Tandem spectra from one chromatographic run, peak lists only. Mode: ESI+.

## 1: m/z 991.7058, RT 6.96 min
104.1048,8|105.1126,4|184.0736,4|349.3694,4|378.1772,4|467.3213,5|506.3476,4|523.4100,6|524.3694,100|525.2853,5|525.3726,26|526.3815,8|528.3443,6|546.3543,14|547.3514,6|704.5780,4|725.5735,4|810.2314,4

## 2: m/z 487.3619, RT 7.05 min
124.9402,13|151.1498,10|165.1093,11|176.9909,10|184.0762,12|211.0559,11|233.1030,10|251.1666,11|252.1568,10|271.2842,10|294.0518,10|359.0328,10|380.0936,11|445.2745,12|445.3491,11|446.2641,15|458.8056,12|487.3630,100

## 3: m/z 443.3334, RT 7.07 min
112.1076,12|136.0735,14|147.0623,13|152.0749,14|157.0967,12|162.0103,14|162.9554,18|163.9440,12|165.0402,16|183.0930,12|234.8998,13|254.2473,16|265.2612,14|291.2123,13|368.3692,12|369.3351,15|377.2155,14|443.3333,100

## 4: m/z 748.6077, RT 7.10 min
105.1086,8|124.9956,8|144.0717,8|164.9202,10|184.0728,100|185.0738,17|221.1439,11|297.2438,8|308.2836,8|361.2745,11|362.0406,8|405.3080,8|494.3828,10|604.5391,15|605.5583,10|606.6161,11|607.5460,9|649.3608,9

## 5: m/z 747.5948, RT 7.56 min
124.9957,8|138.0527,5|162.0736,4|175.2103,5|184.0726,100|185.0745,11|264.2681,6|265.2531,5|267.2623,6|369.2894,7|387.2028,5|429.2217,5|496.0154,5|603.5228,8|604.5365,11|605.5598,12|606.5563,6|607.5692,6

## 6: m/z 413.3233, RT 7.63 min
95.0843,13|97.0658,7|107.0842,13|109.1033,9|142.9451,7|147.1150,7|184.0738,12|198.9719,8|292.7028,8|294.7502,7|313.2092,12|317.2223,8|321.2391,8|324.3270,10|327.9611,7|370.1905,8|393.7851,8|413.3231,100

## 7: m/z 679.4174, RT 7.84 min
133.0668,8|148.0861,9|184.0711,15|185.1645,9|247.1315,9|269.1209,8|293.1354,10|321.9134,10|375.2891,11|393.2456,10|416.1754,8|423.2872,8|528.3013,9|530.2905,8|581.2393,18|611.1336,10|637.3027,23|679.4198,100

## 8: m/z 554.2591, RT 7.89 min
105.1186,18|184.0694,15|262.1423,15|264.2319,15|266.1255,18|280.1886,14|286.3059,15|299.0728,17|333.0347,17|335.2475,14|338.2532,16|351.1771,15|386.2247,14|410.3758,15|419.1832,42|536.5609,18|543.3878,16|554.2595,100

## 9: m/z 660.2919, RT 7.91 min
119.0976,30|120.0910,28|125.0600,30|130.0954,45|204.0852,24|233.1421,29|255.1386,24|264.2700,84|293.2237,27|320.3281,26|324.1604,26|503.5012,39|520.5114,100|521.5193,67|560.9834,25|600.4520,28|639.3181,25|660.2863,90

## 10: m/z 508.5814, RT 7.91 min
95.0903,16|96.0444,15|133.0828,9|184.0690,12|207.1064,11|233.1512,10|256.2924,12|286.3076,12|329.1217,11|336.3625,10|337.0154,11|339.2195,12|383.2502,9|395.4006,12|448.9086,11|505.3079,11|506.3387,15|508.5841,100

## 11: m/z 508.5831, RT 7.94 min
115.0757,11|136.0646,10|140.1408,11|142.9384,10|161.0908,9|230.9925,9|240.2679,9|250.2256,10|270.3193,15|321.2222,11|331.2026,8|336.3484,9|372.3019,8|395.9034,11|424.4827,8|434.6751,12|494.3701,10|508.5818,100

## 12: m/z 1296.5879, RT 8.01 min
140.0631,12|275.1217,13|483.3563,12|560.7487,12|595.1904,12|631.4574,11|637.3090,22|638.3129,33|638.3844,13|640.3333,11|655.3405,22|659.2845,100|660.3011,38|661.5411,18|786.6762,13|809.6668,10|1076.8702,10|1093.4235,11

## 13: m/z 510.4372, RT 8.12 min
109.1076,8|131.0679,7|133.0878,8|227.1084,7|228.0830,9|235.1679,7|244.9271,7|270.3156,7|291.1342,8|322.7020,8|326.3293,8|382.3752,7|390.3418,8|395.3572,7|400.6552,9|489.8804,8|508.3401,12|508.5823,100

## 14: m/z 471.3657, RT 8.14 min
104.1062,10|125.0533,11|144.0978,9|165.1115,11|175.0890,9|175.1837,10|213.1572,12|221.0590,10|227.2520,10|252.1500,10|254.2724,14|280.2986,10|305.1711,11|340.3478,9|347.3473,12|359.2242,10|362.1763,9|471.3658,100

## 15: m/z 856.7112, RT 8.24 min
74.9206,6|104.1025,7|126.0628,6|138.0545,6|177.0928,7|180.1975,7|184.0738,100|185.0739,16|204.0904,16|431.0861,7|538.3790,6|599.5038,7|652.6121,6|675.5236,7|712.5436,7|781.6344,7|838.7313,7|856.7112,7

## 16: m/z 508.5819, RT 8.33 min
95.0884,6|108.8545,4|109.0288,4|124.9335,5|124.9890,4|140.1383,4|144.0693,5|184.0734,7|198.1320,5|205.0748,5|213.1691,5|286.3146,6|287.2100,5|386.0187,6|394.1806,5|423.2302,4|506.6613,5|508.5844,100

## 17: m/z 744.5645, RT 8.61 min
163.1355,5|164.0078,12|184.0332,7|184.0732,100|185.0813,8|219.1724,8|283.3058,5|319.2609,5|341.3044,5|601.5197,6|603.5301,20|603.6027,6|604.5336,15|605.5443,20|682.4709,9|684.4996,10|741.5475,15|742.5506,10

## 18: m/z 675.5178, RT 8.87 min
150.0814,10|155.0069,9|184.0734,29|207.1698,9|245.2294,9|286.3218,9|321.2451,12|322.2635,8|322.3027,10|337.1146,9|377.2739,11|378.2630,8|395.1327,9|399.2487,8|433.3791,9|627.5528,10|673.4893,8|675.5173,100

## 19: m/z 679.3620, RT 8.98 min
184.0725,66|207.1235,19|209.1038,19|241.1956,18|271.2065,61|279.1205,54|335.1767,76|336.1727,28|454.1274,19|509.1844,100|510.1954,31|565.2493,45|621.3113,44|622.3074,26|643.3116,18|675.5026,37|676.5240,30|677.5135,38

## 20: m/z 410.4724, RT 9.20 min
124.0994,15|124.9955,9|137.0982,12|150.1031,10|184.0740,13|203.0275,13|203.1862,12|235.1254,11|237.1107,10|242.2808,10|264.2618,17|265.2763,10|267.2914,13|274.0642,11|341.2289,9|373.1689,9|379.0245,10|410.4689,100

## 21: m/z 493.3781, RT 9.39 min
155.1764,15|268.2922,14|271.1688,14|295.3169,13|389.4188,18|397.3650,22|405.3264,100|406.3764,19|417.3244,13|433.3192,99|433.3900,15|434.3271,20|436.6902,17|436.9395,13|451.3280,98|452.3355,45|453.3381,18|488.4991,14

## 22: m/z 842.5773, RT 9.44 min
145.1016,6|179.1549,6|184.0728,100|185.0721,8|219.1733,11|340.3806,6|418.3555,6|425.3133,6|445.2766,6|464.0821,6|482.5355,10|502.4854,7|522.5986,19|523.5997,9|579.5661,7|585.3468,6|703.6278,6|783.5580,7

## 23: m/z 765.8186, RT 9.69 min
144.1148,9|164.0098,13|184.0718,26|211.0906,9|233.1182,9|254.1779,9|287.1798,9|340.2972,10|361.2756,10|449.0694,9|480.5112,100|481.5200,51|482.5305,11|522.5950,23|523.6071,10|603.5295,12|627.5324,22|628.5513,15

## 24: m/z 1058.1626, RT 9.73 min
97.0797,5|251.1570,3|264.2422,3|430.1157,4|439.8206,4|450.4813,4|480.5381,4|482.5218,6|520.9576,3|521.4568,3|521.5930,3|522.5972,100|523.5991,45|524.6085,10|524.6618,4|577.4015,3|702.5593,3|855.6755,3

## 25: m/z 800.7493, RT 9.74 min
144.1147,5|171.0829,5|184.0741,100|264.2735,6|321.2065,5|321.2455,5|321.2754,5|364.3971,5|378.3167,5|522.5948,53|523.6085,20|524.6113,6|602.5894,11|620.6025,9|659.5905,7|661.6084,7|738.5599,7|739.5520,6

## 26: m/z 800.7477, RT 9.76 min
126.0800,7|134.0750,7|150.1069,8|155.1812,7|164.0069,10|184.0735,100|250.2499,7|319.2309,8|319.2483,10|321.2455,8|469.3249,7|522.5984,78|523.6061,35|603.5869,10|620.5999,10|738.5418,7|757.5140,8|797.4945,8

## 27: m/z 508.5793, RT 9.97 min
111.1147,15|124.0790,12|164.1470,13|181.1315,13|191.1376,12|255.2854,14|268.3010,19|282.3249,17|296.3387,12|308.3156,19|460.3419,12|464.5389,14|475.4722,13|489.5093,12|495.7344,12|505.3134,12|506.5116,12|508.5741,100

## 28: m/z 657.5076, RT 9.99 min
123.0960,13|124.0892,41|124.1215,13|125.0733,14|190.1199,13|211.1017,12|263.1670,13|265.2801,13|282.2756,12|302.2094,13|321.2372,25|340.2819,14|419.3944,15|537.5779,12|654.6985,18|655.6136,17|655.6666,20|657.5130,100

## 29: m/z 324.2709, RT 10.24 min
97.1051,8|98.0102,8|99.0153,7|112.0202,13|149.0285,8|169.1305,10|172.2051,7|240.0734,8|244.0784,9|255.9615,12|262.1393,8|283.3219,9|286.3142,9|290.1445,8|290.2901,9|310.2339,7|316.9218,8|324.2717,100

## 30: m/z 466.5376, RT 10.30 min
96.9252,11|101.0584,11|112.1139,11|179.1847,12|182.1236,12|205.1946,11|211.0964,13|226.0108,12|226.2110,12|228.2245,11|258.2857,11|269.0757,11|305.1927,11|402.9790,11|449.3771,12|450.4582,12|464.5256,39|466.5380,100

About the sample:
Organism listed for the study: Pseudomonas aeruginosa group
Instrument: maXis
Setting: pH 6.5
Health: cystic fibrosis
Material: sputum culture in artificial CF medium
Title: WinCF pH Experiments
